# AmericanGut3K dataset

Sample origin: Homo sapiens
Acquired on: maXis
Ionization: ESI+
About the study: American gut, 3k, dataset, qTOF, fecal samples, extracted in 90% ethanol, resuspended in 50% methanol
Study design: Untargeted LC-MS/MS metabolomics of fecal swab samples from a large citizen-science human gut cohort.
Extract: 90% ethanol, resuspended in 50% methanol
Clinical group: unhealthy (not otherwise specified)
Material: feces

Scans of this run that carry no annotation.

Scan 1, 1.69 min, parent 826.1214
n, m/z (Th), RA
1, 115.036, 57
2, 145.048, 47
3, 146.058, 65
4, 188.070, 73
5, 205.094, 158
6, 206.105, 41
7, 328.010, 43
8, 367.988, 43
9, 398.433, 69
10, 433.067, 43
11, 439.416, 45
12, 477.993, 43
13, 487.099, 47
14, 571.018, 45
15, 583.752, 61
16, 584.055, 61
17, 594.376, 65
18, 609.037, 45
19, 622.028, 999
20, 623.041, 122
21, 746.183, 51
22, 781.740, 45

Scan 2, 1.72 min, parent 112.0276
n, m/z (Th), RA
1, 75.010, 63
2, 83.087, 50
3, 84.016, 363
4, 85.019, 55
5, 93.020, 999
6, 97.010, 61
7, 99.021, 46
8, 102.021, 92
9, 106.030, 109
10, 112.028, 844

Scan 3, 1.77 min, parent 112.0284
n, m/z (Th), RA
1, 84.016, 379
2, 86.975, 39
3, 90.017, 54
4, 90.026, 91
5, 90.947, 47
6, 93.021, 728
7, 99.021, 340
8, 100.012, 91
9, 102.023, 118
10, 106.027, 91
11, 108.027, 84
12, 112.028, 999

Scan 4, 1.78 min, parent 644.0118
n, m/z (Th), RA
1, 202.956, 54
2, 225.014, 45
3, 242.027, 64
4, 261.142, 77
5, 280.997, 42
6, 288.212, 40
7, 291.933, 74
8, 295.122, 49
9, 315.097, 59
10, 331.913, 59
11, 333.888, 146
12, 335.224, 64
13, 373.161, 79
14, 409.834, 69
15, 415.091, 42
16, 439.008, 47
17, 476.447, 64
18, 512.904, 45
19, 517.053, 62
20, 530.953, 59
21, 644.010, 999

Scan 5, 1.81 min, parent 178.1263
n, m/z (Th), RA
1, 84.962, 329
2, 91.051, 329
3, 119.049, 988
4, 128.952, 363
5, 131.001, 466
6, 133.102, 238
7, 149.015, 670
8, 151.105, 386
9, 155.983, 295
10, 167.024, 999

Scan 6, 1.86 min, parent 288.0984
n, m/z (Th), RA
1, 84.079, 806
2, 100.075, 526
3, 101.060, 543
4, 130.996, 438
5, 143.117, 999
6, 150.134, 508
7, 171.152, 438
8, 180.120, 438
9, 189.056, 543
10, 193.034, 421
11, 216.817, 473
12, 217.028, 526
13, 237.141, 526
14, 243.014, 771
15, 257.139, 421
16, 266.080, 841
17, 266.132, 526
18, 270.142, 508
19, 272.099, 526
20, 275.116, 683
21, 278.113, 526
22, 286.187, 579

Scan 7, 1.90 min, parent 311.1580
n, m/z (Th), RA
1, 116.037, 156
2, 116.069, 93
3, 121.065, 153
4, 131.003, 123
5, 155.094, 126
6, 162.118, 93
7, 163.038, 100
8, 167.077, 103
9, 177.064, 116
10, 195.068, 212
11, 197.126, 96
12, 212.108, 116
13, 236.090, 106
14, 239.147, 113
15, 254.984, 106
16, 269.154, 149
17, 278.104, 93
18, 293.165, 133
19, 309.110, 110
20, 309.143, 236
21, 309.180, 120
22, 311.161, 999

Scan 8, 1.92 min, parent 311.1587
n, m/z (Th), RA
1, 111.053, 131
2, 118.086, 181
3, 123.078, 91
4, 130.085, 97
5, 162.114, 153
6, 169.135, 109
7, 176.107, 100
8, 180.033, 103
9, 181.079, 115
10, 189.105, 115
11, 195.065, 150
12, 211.105, 428
13, 236.073, 106
14, 239.045, 140
15, 276.132, 100
16, 277.995, 94
17, 278.160, 100
18, 287.124, 94
19, 299.080, 106
20, 309.168, 159
21, 309.217, 109
22, 311.159, 999

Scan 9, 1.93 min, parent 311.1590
n, m/z (Th), RA
1, 111.054, 162
2, 118.085, 127
3, 143.086, 57
4, 145.065, 81
5, 146.071, 59
6, 163.126, 57
7, 195.062, 156
8, 196.068, 92
9, 198.078, 63
10, 204.888, 64
11, 209.887, 79
12, 211.102, 260
13, 217.110, 85
14, 247.120, 66
15, 251.135, 75
16, 253.125, 63
17, 270.221, 61
18, 278.213, 64
19, 292.137, 75
20, 309.147, 164
21, 309.174, 103
22, 311.160, 999

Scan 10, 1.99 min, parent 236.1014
n, m/z (Th), RA
1, 86.094, 44
2, 119.084, 32
3, 120.074, 46
4, 145.012, 41
5, 149.060, 41
6, 149.081, 35
7, 150.073, 58
8, 151.052, 36
9, 154.023, 30
10, 158.988, 51
11, 161.070, 43
12, 173.073, 32
13, 176.048, 55
14, 177.995, 41
15, 190.094, 57
16, 194.954, 41
17, 199.069, 46
18, 200.083, 28
19, 208.015, 41
20, 218.093, 435
21, 219.095, 79
22, 236.103, 999

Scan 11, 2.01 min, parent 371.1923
n, m/z (Th), RA
1, 95.085, 76
2, 123.057, 120
3, 130.085, 188
4, 135.036, 103
5, 149.012, 94
6, 180.099, 73
7, 193.101, 112
8, 197.101, 153
9, 200.170, 97
10, 219.122, 85
11, 228.115, 144
12, 240.047, 82
13, 241.081, 159
14, 254.081, 79
15, 257.064, 115
16, 259.027, 85
17, 259.154, 103
18, 281.007, 115
19, 282.108, 100
20, 357.059, 88
21, 369.179, 85
22, 371.190, 999

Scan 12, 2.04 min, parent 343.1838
n, m/z (Th), RA
1, 130.073, 67
2, 146.073, 72
3, 149.081, 87
4, 164.069, 69
5, 183.047, 105
6, 184.945, 64
7, 193.092, 90
8, 207.130, 87
9, 224.130, 69
10, 238.106, 64
11, 246.092, 85
12, 263.190, 100
13, 264.122, 67
14, 267.925, 108
15, 279.126, 98
16, 280.040, 80
17, 282.124, 87
18, 292.971, 74
19, 300.103, 87
20, 341.142, 126
21, 341.269, 113
22, 343.184, 999

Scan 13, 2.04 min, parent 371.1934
n, m/z (Th), RA
1, 84.080, 96
2, 90.055, 75
3, 125.064, 77
4, 130.062, 77
5, 147.116, 77
6, 185.167, 93
7, 218.969, 83
8, 221.032, 83
9, 227.221, 72
10, 228.155, 72
11, 243.935, 115
12, 259.098, 80
13, 275.179, 75
14, 280.968, 69
15, 283.149, 115
16, 295.107, 75
17, 311.198, 75
18, 351.045, 101
19, 352.037, 91
20, 356.163, 83
21, 369.141, 139
22, 371.196, 999

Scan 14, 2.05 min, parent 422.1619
n, m/z (Th), RA
1, 120.083, 100
2, 128.037, 112
3, 134.062, 96
4, 134.087, 96
5, 149.012, 250
6, 167.021, 103
7, 182.058, 427
8, 182.968, 109
9, 185.060, 90
10, 186.968, 90
11, 198.077, 109
12, 203.972, 93
13, 210.088, 719
14, 211.092, 100
15, 212.101, 212
16, 255.152, 100
17, 271.110, 93
18, 277.088, 106
19, 297.992, 103
20, 356.069, 112
21, 388.691, 96
22, 422.158, 999

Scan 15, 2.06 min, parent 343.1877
n, m/z (Th), RA
1, 111.116, 76
2, 122.058, 84
3, 122.101, 73
4, 126.089, 73
5, 128.111, 115
6, 132.999, 79
7, 133.083, 73
8, 169.073, 76
9, 173.061, 81
10, 181.094, 113
11, 207.116, 87
12, 211.110, 113
13, 229.162, 87
14, 236.092, 81
15, 244.090, 142
16, 251.006, 79
17, 257.124, 76
18, 262.118, 100
19, 266.101, 97
20, 309.154, 81
21, 341.179, 202
22, 343.185, 999

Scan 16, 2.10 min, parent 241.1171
n, m/z (Th), RA
1, 82.064, 37
2, 86.064, 50
3, 113.058, 35
4, 117.075, 41
5, 119.074, 42
6, 125.071, 42
7, 130.088, 113
8, 131.004, 42
9, 134.098, 822
10, 135.067, 48
11, 135.101, 85
12, 144.105, 54
13, 162.020, 38
14, 179.119, 85
15, 181.040, 54
16, 181.115, 59
17, 197.129, 999
18, 198.127, 82
19, 203.871, 45
20, 221.968, 50
21, 223.160, 45
22, 225.085, 78

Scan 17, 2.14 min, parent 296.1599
n, m/z (Th), RA
1, 86.097, 230
2, 98.095, 155
3, 100.075, 146
4, 126.052, 167
5, 134.093, 163
6, 137.119, 138
7, 148.110, 146
8, 149.013, 180
9, 149.110, 451
10, 153.129, 142
11, 163.118, 171
12, 167.113, 155
13, 179.086, 180
14, 191.117, 999
15, 192.119, 293
16, 197.131, 347
17, 203.001, 155
18, 237.153, 155
19, 254.146, 401
20, 277.103, 146
21, 278.104, 142
22, 296.161, 272

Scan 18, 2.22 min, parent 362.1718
n, m/z (Th), RA
1, 89.062, 60
2, 118.066, 64
3, 128.071, 58
4, 144.084, 68
5, 147.097, 68
6, 157.076, 58
7, 158.071, 68
8, 163.078, 92
9, 186.122, 76
10, 195.122, 58
11, 238.040, 64
12, 253.064, 62
13, 253.152, 86
14, 262.123, 96
15, 306.109, 108
16, 315.101, 96
17, 317.116, 74
18, 340.659, 76
19, 344.176, 66
20, 360.122, 68
21, 360.164, 84
22, 362.173, 999

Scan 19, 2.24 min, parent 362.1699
n, m/z (Th), RA
1, 118.054, 70
2, 120.080, 62
3, 133.970, 64
4, 137.022, 62
5, 157.072, 62
6, 159.067, 58
7, 162.067, 250
8, 167.080, 109
9, 168.083, 81
10, 188.082, 66
11, 190.103, 68
12, 199.117, 87
13, 200.127, 58
14, 227.173, 66
15, 244.108, 68
16, 262.119, 283
17, 324.108, 60
18, 336.126, 62
19, 344.141, 80
20, 345.083, 66
21, 360.197, 97
22, 362.175, 999

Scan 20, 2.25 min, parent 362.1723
n, m/z (Th), RA
1, 106.063, 114
2, 111.045, 101
3, 131.121, 166
4, 147.098, 101
5, 169.088, 104
6, 171.112, 128
7, 174.116, 118
8, 183.063, 104
9, 224.093, 114
10, 227.051, 101
11, 233.084, 104
12, 236.086, 111
13, 246.993, 101
14, 262.118, 364
15, 275.114, 118
16, 319.050, 111
17, 328.167, 205
18, 355.088, 118
19, 360.110, 139
20, 360.148, 128
21, 360.197, 160
22, 362.167, 999

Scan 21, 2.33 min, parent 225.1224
n, m/z (Th), RA
1, 93.072, 56
2, 101.060, 101
3, 110.087, 93
4, 124.063, 59
5, 132.080, 67
6, 136.071, 77
7, 148.101, 146
8, 150.094, 67
9, 162.109, 93
10, 164.986, 69
11, 165.097, 77
12, 170.925, 72
13, 176.993, 93
14, 179.118, 610
15, 181.094, 69
16, 182.955, 112
17, 183.105, 91
18, 184.989, 75
19, 189.108, 179
20, 196.123, 117
21, 207.117, 368
22, 225.123, 999

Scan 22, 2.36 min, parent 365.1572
n, m/z (Th), RA
1, 134.078, 58
2, 152.999, 65
3, 153.069, 55
4, 168.064, 101
5, 182.082, 133
6, 190.074, 53
7, 203.088, 77
8, 220.032, 65
9, 249.117, 68
10, 251.170, 79
11, 271.135, 53
12, 275.148, 65
13, 277.083, 55
14, 312.068, 58
15, 325.764, 56
16, 326.081, 58
17, 327.134, 53
18, 346.137, 90
19, 347.195, 58
20, 351.389, 68
21, 363.160, 927
22, 365.156, 999

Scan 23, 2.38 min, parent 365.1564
n, m/z (Th), RA
1, 182.082, 107
2, 305.162, 158
3, 319.139, 31
4, 363.161, 999
5, 365.156, 960

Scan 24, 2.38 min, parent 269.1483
n, m/z (Th), RA
1, 81.069, 79
2, 101.110, 70
3, 116.068, 76
4, 131.005, 252
5, 133.078, 92
6, 146.087, 76
7, 156.013, 76
8, 157.076, 73
9, 174.115, 76
10, 177.005, 211
11, 186.108, 114
12, 187.127, 195
13, 195.018, 168
14, 198.956, 79
15, 205.134, 219
16, 213.105, 73
17, 216.117, 95
18, 217.126, 89
19, 233.126, 325
20, 245.112, 70
21, 251.136, 138
22, 269.149, 999

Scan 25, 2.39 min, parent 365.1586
n, m/z (Th), RA
1, 305.159, 101
2, 363.162, 999
3, 365.159, 216

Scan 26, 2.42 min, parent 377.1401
n, m/z (Th), RA
1, 116.073, 35
2, 124.098, 34
3, 136.074, 37
4, 141.002, 59
5, 157.132, 33
6, 169.031, 43
7, 189.045, 34
8, 226.131, 36
9, 237.993, 34
10, 245.132, 44
11, 255.063, 33
12, 255.128, 39
13, 265.030, 38
14, 276.074, 36
15, 276.129, 39
16, 293.119, 34
17, 312.118, 40
18, 319.139, 160
19, 323.214, 52
20, 375.242, 43
21, 375.440, 39
22, 377.141, 999

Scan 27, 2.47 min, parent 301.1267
n, m/z (Th), RA
1, 77.038, 96
2, 86.057, 83
3, 98.090, 91
4, 103.053, 83
5, 114.097, 94
6, 121.065, 143
7, 130.052, 107
8, 143.025, 80
9, 143.112, 83
10, 156.143, 94
11, 170.102, 96
12, 180.091, 83
13, 192.056, 91
14, 196.053, 80
15, 211.150, 69
16, 212.099, 77
17, 237.097, 121
18, 241.140, 88
19, 251.064, 77
20, 285.114, 102
21, 299.164, 138
22, 301.124, 999

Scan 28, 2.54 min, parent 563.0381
n, m/z (Th), RA
1, 156.012, 85
2, 271.032, 50
3, 293.014, 999
4, 294.015, 131
5, 295.018, 56
6, 311.024, 126
7, 363.010, 58
8, 481.261, 68

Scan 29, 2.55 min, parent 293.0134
n, m/z (Th), RA
1, 121.067, 66
2, 122.067, 62
3, 123.117, 66
4, 128.108, 66
5, 146.034, 64
6, 181.041, 71
7, 187.123, 60
8, 199.952, 84
9, 201.016, 86
10, 202.108, 84
11, 210.028, 95
12, 211.024, 69
13, 229.133, 166
14, 230.138, 117
15, 248.168, 146
16, 262.054, 73
17, 273.104, 62
18, 274.100, 93
19, 285.181, 60
20, 291.079, 62
21, 291.169, 171
22, 293.011, 999

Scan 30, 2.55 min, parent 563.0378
n, m/z (Th), RA
1, 156.010, 31
2, 271.035, 35
3, 293.012, 999
4, 294.016, 243
5, 295.012, 105
6, 295.149, 38
7, 311.022, 68
8, 334.041, 32
9, 481.263, 62
10, 482.266, 32
11, 560.239, 31

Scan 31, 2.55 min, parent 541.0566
n, m/z (Th), RA
1, 156.012, 489
2, 157.014, 53
3, 158.007, 40
4, 271.032, 999
5, 272.034, 150
6, 273.028, 120

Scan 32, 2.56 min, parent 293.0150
n, m/z (Th), RA
1, 81.070, 51
2, 86.099, 49
3, 102.089, 48
4, 108.042, 44
5, 112.075, 52
6, 121.069, 92
7, 125.068, 46
8, 133.088, 65
9, 149.036, 44
10, 155.840, 64
11, 157.103, 64
12, 166.087, 56
13, 193.142, 87
14, 202.105, 79
15, 211.018, 54
16, 219.027, 59
17, 229.130, 76
18, 266.132, 54
19, 274.187, 49
20, 276.104, 51
21, 291.136, 95
22, 293.011, 999

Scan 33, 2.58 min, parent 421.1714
n, m/z (Th), RA
1, 136.084, 57
2, 147.119, 44
3, 148.068, 44
4, 192.076, 62
5, 221.069, 46
6, 227.201, 59
7, 235.061, 50
8, 259.171, 54
9, 276.024, 44
10, 290.087, 50
11, 305.150, 51
12, 335.143, 44
13, 359.203, 58
14, 363.166, 293
15, 364.161, 74
16, 374.253, 58
17, 377.016, 120
18, 403.167, 58
19, 412.508, 51
20, 415.124, 46
21, 419.195, 63
22, 421.167, 999

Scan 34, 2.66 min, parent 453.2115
n, m/z (Th), RA
1, 393.210, 132
2, 451.215, 999
3, 453.210, 144

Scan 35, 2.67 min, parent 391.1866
n, m/z (Th), RA
1, 85.045, 24
2, 115.053, 29
3, 116.072, 34
4, 157.074, 24
5, 159.091, 44
6, 170.060, 21
7, 173.072, 38
8, 179.040, 21
9, 188.107, 21
10, 193.049, 26
11, 245.124, 19
12, 246.126, 41
13, 262.094, 19
14, 273.121, 181
15, 274.131, 21
16, 275.124, 20
17, 291.135, 69
18, 297.032, 21
19, 321.112, 23
20, 389.162, 28
21, 389.203, 25
22, 391.187, 999

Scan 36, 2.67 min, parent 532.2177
n, m/z (Th), RA
1, 89.022, 77
2, 206.081, 53
3, 247.055, 55
4, 250.064, 55
5, 265.079, 59
6, 275.055, 94
7, 275.080, 89
8, 276.097, 49
9, 293.083, 65
10, 295.096, 65
11, 297.109, 60
12, 299.091, 53
13, 307.068, 53
14, 325.116, 62
15, 342.115, 102
16, 357.135, 126
17, 383.111, 85
18, 455.136, 52
19, 459.895, 60
20, 473.148, 969
21, 474.148, 315
22, 532.218, 999

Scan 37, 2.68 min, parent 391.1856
n, m/z (Th), RA
1, 93.883, 23
2, 132.082, 17
3, 159.093, 19
4, 162.078, 17
5, 173.071, 75
6, 185.072, 52
7, 187.087, 33
8, 227.119, 24
9, 245.128, 104
10, 246.124, 51
11, 247.111, 19
12, 257.104, 19
13, 273.122, 325
14, 274.126, 50
15, 275.131, 21
16, 291.140, 58
17, 329.971, 20
18, 331.193, 18
19, 344.009, 19
20, 375.112, 18
21, 389.159, 30
22, 391.188, 999

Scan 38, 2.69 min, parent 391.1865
n, m/z (Th), RA
1, 116.069, 10
2, 132.079, 16
3, 145.073, 14
4, 173.073, 29
5, 187.089, 15
6, 188.094, 10
7, 208.134, 11
8, 211.087, 11
9, 245.127, 23
10, 257.111, 16
11, 273.123, 185
12, 274.124, 37
13, 277.128, 10
14, 291.131, 78
15, 293.152, 15
16, 317.071, 15
17, 355.112, 12
18, 357.852, 10
19, 373.129, 12
20, 373.181, 16
21, 389.171, 24
22, 391.187, 999

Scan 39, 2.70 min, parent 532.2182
n, m/z (Th), RA
1, 95.048, 47
2, 231.066, 98
3, 237.090, 57
4, 252.046, 47
5, 275.063, 65
6, 275.090, 92
7, 279.103, 63
8, 282.085, 60
9, 293.079, 52
10, 299.081, 69
11, 301.123, 48
12, 309.076, 82
13, 310.082, 48
14, 325.108, 67
15, 337.081, 49
16, 383.118, 49
17, 458.119, 56
18, 473.146, 999
19, 474.147, 378
20, 475.142, 77
21, 530.213, 68
22, 532.218, 929

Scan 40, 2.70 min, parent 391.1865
n, m/z (Th), RA
1, 116.070, 13
2, 120.079, 8
3, 129.104, 15
4, 145.077, 9
5, 154.001, 7
6, 173.072, 30
7, 199.106, 8
8, 209.054, 7
9, 219.979, 7
10, 233.136, 8
11, 245.128, 51
12, 273.123, 182
13, 273.159, 11
14, 274.122, 43
15, 275.122, 12
16, 291.132, 43
17, 312.113, 9
18, 317.059, 9
19, 369.133, 7
20, 374.126, 8
21, 389.161, 14
22, 391.186, 999

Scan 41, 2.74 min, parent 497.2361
n, m/z (Th), RA
1, 130.086, 15
2, 139.001, 15
3, 188.090, 14
4, 193.042, 16
5, 198.046, 16
6, 201.038, 16
7, 217.047, 16
8, 266.137, 15
9, 269.141, 19
10, 285.180, 22
11, 361.117, 19
12, 363.159, 15
13, 385.038, 23
14, 418.211, 17
15, 423.062, 18
16, 424.165, 19
17, 436.231, 18
18, 451.207, 14
19, 453.178, 14
20, 495.112, 29
21, 495.238, 278
22, 497.236, 999

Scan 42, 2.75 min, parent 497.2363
n, m/z (Th), RA
1, 244.155, 19
2, 275.105, 20
3, 344.124, 17
4, 377.072, 18
5, 377.116, 18
6, 437.241, 25
7, 438.238, 18
8, 495.243, 567
9, 497.238, 999

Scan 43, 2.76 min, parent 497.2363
n, m/z (Th), RA
1, 437.237, 120
2, 438.245, 40
3, 495.241, 999
4, 497.234, 200

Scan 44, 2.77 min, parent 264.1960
n, m/z (Th), RA
1, 93.070, 81
2, 115.056, 84
3, 139.113, 101
4, 144.050, 124
5, 159.079, 114
6, 163.094, 101
7, 166.121, 87
8, 168.019, 108
9, 177.068, 168
10, 180.099, 81
11, 198.938, 87
12, 199.081, 104
13, 201.092, 81
14, 205.078, 118
15, 206.050, 81
16, 226.061, 108
17, 227.091, 118
18, 242.102, 87
19, 246.127, 101
20, 246.182, 282
21, 252.079, 108
22, 264.194, 999

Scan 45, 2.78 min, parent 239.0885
n, m/z (Th), RA
1, 86.098, 86
2, 107.075, 105
3, 115.956, 64
4, 118.084, 77
5, 151.101, 72
6, 151.150, 53
7, 153.100, 83
8, 163.975, 61
9, 174.032, 97
10, 176.070, 80
11, 177.057, 89
12, 177.992, 64
13, 179.086, 111
14, 182.083, 86
15, 189.996, 86
16, 195.068, 83
17, 195.996, 50
18, 203.113, 89
19, 208.001, 64
20, 222.149, 55
21, 223.083, 58
22, 239.090, 999

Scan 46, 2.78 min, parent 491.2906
n, m/z (Th), RA
1, 87.043, 77
2, 89.059, 359
3, 103.040, 486
4, 121.085, 48
5, 131.073, 123
6, 133.084, 242
7, 147.068, 78
8, 163.094, 48
9, 177.111, 131
10, 207.120, 49
11, 208.133, 51
12, 221.137, 43
13, 228.133, 42
14, 235.126, 69
15, 253.129, 53
16, 429.237, 98
17, 437.235, 343
18, 473.258, 999
19, 474.261, 214
20, 475.169, 70
21, 475.269, 99
22, 491.289, 239

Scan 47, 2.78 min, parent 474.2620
n, m/z (Th), RA
1, 87.046, 53
2, 89.059, 557
3, 103.039, 208
4, 131.069, 40
5, 133.085, 462
6, 159.031, 35
7, 175.096, 61
8, 177.112, 352
9, 207.127, 43
10, 221.139, 51
11, 235.122, 64
12, 309.189, 43
13, 327.192, 45
14, 353.221, 40
15, 415.249, 35
16, 416.259, 47
17, 427.258, 60
18, 455.245, 47
19, 459.281, 999
20, 460.283, 94
21, 472.201, 41

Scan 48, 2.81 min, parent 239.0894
n, m/z (Th), RA
1, 89.061, 70
2, 134.092, 45
3, 137.966, 53
4, 143.104, 68
5, 145.102, 68
6, 145.963, 48
7, 149.009, 40
8, 150.067, 100
9, 165.991, 58
10, 167.853, 55
11, 177.990, 208
12, 180.062, 55
13, 184.997, 65
14, 195.121, 55
15, 196.042, 68
16, 206.059, 80
17, 220.057, 88
18, 220.084, 65
19, 228.142, 85
20, 239.088, 999

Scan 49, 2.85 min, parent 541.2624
n, m/z (Th), RA
1, 481.260, 140
2, 539.268, 999
3, 541.265, 342

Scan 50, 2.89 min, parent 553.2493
n, m/z (Th), RA
1, 137.079, 47
2, 148.084, 45
3, 154.043, 47
4, 196.097, 58
5, 248.092, 55
6, 251.091, 46
7, 263.074, 46
8, 385.459, 49
9, 402.055, 62
10, 437.235, 59
11, 444.224, 49
12, 452.217, 59
13, 495.240, 74
14, 498.202, 61
15, 514.202, 49
16, 521.167, 50
17, 537.227, 56
18, 550.197, 64
19, 550.316, 88
20, 551.212, 89
21, 551.288, 80
22, 553.246, 999

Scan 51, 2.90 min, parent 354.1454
n, m/z (Th), RA
1, 125.070, 41
2, 132.080, 41
3, 136.923, 43
4, 149.009, 40
5, 149.101, 44
6, 150.092, 48
7, 156.077, 41
8, 186.015, 43
9, 228.092, 48
10, 235.088, 94
11, 236.086, 62
12, 237.099, 50
13, 248.130, 52
14, 281.091, 361
15, 282.103, 196
16, 283.104, 68
17, 307.074, 52
18, 310.084, 59
19, 339.186, 50
20, 352.187, 66
21, 352.222, 52
22, 354.144, 999

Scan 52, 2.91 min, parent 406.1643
n, m/z (Th), RA
1, 120.081, 42
2, 140.096, 69
3, 142.958, 42
4, 148.945, 49
5, 163.037, 79
6, 164.068, 53
7, 176.068, 46
8, 180.104, 99
9, 182.057, 380
10, 183.058, 75
11, 192.855, 51
12, 201.823, 54
13, 210.088, 691
14, 211.038, 55
15, 211.086, 126
16, 244.071, 43
17, 269.147, 51
18, 319.695, 49
19, 342.043, 51
20, 373.057, 49
21, 404.185, 90
22, 406.165, 999

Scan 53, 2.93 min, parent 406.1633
n, m/z (Th), RA
1, 139.080, 41
2, 166.097, 32
3, 177.120, 36
4, 180.115, 36
5, 181.109, 32
6, 182.057, 224
7, 184.071, 58
8, 187.999, 50
9, 192.062, 50
10, 205.099, 45
11, 210.088, 999
12, 211.094, 76
13, 212.095, 53
14, 212.962, 42
15, 312.114, 35
16, 340.751, 35
17, 346.123, 34
18, 399.980, 41
19, 404.127, 34
20, 404.174, 64
21, 404.211, 43
22, 406.165, 856

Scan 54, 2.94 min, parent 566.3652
n, m/z (Th), RA
1, 87.045, 39
2, 89.060, 469
3, 90.064, 37
4, 133.087, 373
5, 177.112, 169
6, 221.140, 39
7, 547.332, 672
8, 548.334, 210
9, 549.338, 33
10, 564.360, 999
11, 566.365, 57

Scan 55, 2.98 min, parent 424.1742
n, m/z (Th), RA
1, 89.111, 66
2, 131.002, 96
3, 167.017, 73
4, 173.064, 61
5, 180.041, 58
6, 180.076, 103
7, 180.969, 59
8, 182.095, 447
9, 194.061, 58
10, 214.109, 68
11, 228.099, 255
12, 245.940, 93
13, 291.136, 75
14, 301.148, 59
15, 347.174, 65
16, 361.150, 59
17, 370.140, 59
18, 377.016, 94
19, 421.248, 89
20, 422.179, 73
21, 422.235, 180
22, 424.175, 999

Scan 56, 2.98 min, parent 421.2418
n, m/z (Th), RA
1, 135.066, 122
2, 137.096, 115
3, 166.089, 132
4, 167.023, 358
5, 179.155, 136
6, 182.093, 573
7, 203.109, 172
8, 210.919, 132
9, 217.099, 132
10, 228.095, 183
11, 243.944, 183
12, 256.095, 129
13, 287.077, 143
14, 328.110, 122
15, 348.162, 154
16, 348.201, 140
17, 351.960, 118
18, 377.017, 240
19, 384.223, 129
20, 393.993, 132
21, 419.223, 211
22, 421.240, 999

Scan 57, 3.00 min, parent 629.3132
n, m/z (Th), RA
1, 140.069, 31
2, 168.113, 33
3, 187.124, 22
4, 192.082, 23
5, 196.092, 19
6, 230.017, 22
7, 249.119, 21
8, 251.044, 21
9, 256.099, 32
10, 284.056, 18
11, 368.888, 19
12, 398.847, 24
13, 432.988, 18
14, 466.552, 26
15, 467.042, 23
16, 561.060, 26
17, 586.638, 23
18, 592.956, 25
19, 600.859, 33
20, 625.322, 19
21, 627.321, 480
22, 629.315, 999

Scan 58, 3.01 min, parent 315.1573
n, m/z (Th), RA
1, 133.087, 36
2, 144.078, 44
3, 154.125, 31
4, 161.064, 27
5, 181.042, 31
6, 189.044, 30
7, 196.088, 41
8, 207.055, 48
9, 208.059, 40
10, 210.078, 27
11, 210.113, 36
12, 218.102, 54
13, 223.056, 27
14, 227.105, 32
15, 233.068, 99
16, 251.083, 59
17, 262.123, 40
18, 271.128, 31
19, 293.146, 105
20, 307.174, 27
21, 313.130, 30
22, 315.157, 999

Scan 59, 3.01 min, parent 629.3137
n, m/z (Th), RA
1, 569.313, 161
2, 570.323, 44
3, 627.320, 999
4, 629.315, 351

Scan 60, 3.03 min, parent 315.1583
n, m/z (Th), RA
1, 105.038, 125
2, 120.082, 58
3, 130.089, 66
4, 133.087, 58
5, 152.068, 64
6, 189.044, 103
7, 190.017, 72
8, 207.059, 86
9, 214.096, 62
10, 217.106, 66
11, 239.113, 74
12, 240.112, 68
13, 252.083, 70
14, 262.140, 76
15, 271.151, 72
16, 275.098, 90
17, 277.091, 76
18, 278.155, 68
19, 288.987, 58
20, 293.147, 60
21, 298.128, 107
22, 315.156, 999
